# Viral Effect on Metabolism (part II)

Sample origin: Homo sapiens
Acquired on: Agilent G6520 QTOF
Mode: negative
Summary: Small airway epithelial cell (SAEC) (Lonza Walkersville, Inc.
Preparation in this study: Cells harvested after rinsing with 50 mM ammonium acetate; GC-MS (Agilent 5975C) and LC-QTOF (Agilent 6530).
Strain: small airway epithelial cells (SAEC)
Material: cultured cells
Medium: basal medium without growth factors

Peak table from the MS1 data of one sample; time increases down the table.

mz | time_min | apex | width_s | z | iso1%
178.984 | 27.32 | 1.2e3 | 54 | - | -
237.095 | 27.32 | 9.9e2 | 29 | - | -
134.974 | 27.32 | 9.9e2 | 36 | - | -
286.048 | 27.34 | 1.5e3 | 84 | - | -
446.276 | 27.34 | 1.1e3 | 23 | - | -
1030.352 | 27.36 | 2.4e3 | 22 | - | -
194.980 | 27.36 | 1.2e3 | 17 | - | -
306.076 | 27.37 | 1.3e3 | 37 | - | -
255.026 | 27.39 | 1.3e3 | 14 | - | -
423.274 | 27.39 | 1.2e3 | 26 | - | -
276.049 | 27.39 | 1.1e3 | 35 | - | -
1031.356 | 27.41 | 1.2e3 | 20 | - | -
255.022 | 27.44 | 1.2e3 | 14 | - | -
293.890 | 27.44 | 1.1e3 | 22 | - | -
173.078 | 27.44 | 1.1e3 | 13 | - | -
417.264 | 27.46 | 1.5e3 | 12 | - | -
178.985 | 27.46 | 1.2e3 | 83 | - | -
345.088 | 27.47 | 1.8e3 | 85 | - | -
418.251 | 27.47 | 1.2e3 | 11 | - | -
261.129 | 27.49 | 1.3e3 | 21 | - | -
583.346 | 27.51 | 1.4e3 | 9 | - | -
180.993 | 27.52 | 1.8e3 | 72 | - | -
263.102 | 27.52 | 1.2e3 | 43 | - | -
274.881 | 27.52 | 1.0e3 | 69 | - | -
263.040 | 27.54 | 2.1e3 | 45 | - | -
337.234 | 27.54 | 1.3e3 | 71 | - | -
460.309 | 27.56 | 1.2e3 | 9 | - | -
195.036 | 27.57 | 1.3e3 | 21 | - | -
450.309 | 27.59 | 1.1e3 | 11 | - | -
334.140 | 27.59 | 1.1e3 | 17 | - | -
417.271 | 27.61 | 1.4e3 | 14 | - | -
402.996 | 27.61 | 1.1e3 | 52 | - | -
423.093 | 27.61 | 1.0e3 | 19 | - | -
489.291 | 27.62 | 1.2e3 | 15 | - | -
255.025 | 27.64 | 1.1e3 | 7 | - | -
459.311 | 27.69 | 2.4e3 | 10 | - | -
583.339 | 27.69 | 1.4e3 | 25 | - | -
404.235 | 27.69 | 1.2e3 | 34 | - | -
311.170 | 27.71 | 1.2e3 | 12 | - | -
470.258 | 27.71 | 1.2e3 | 25 | - | -
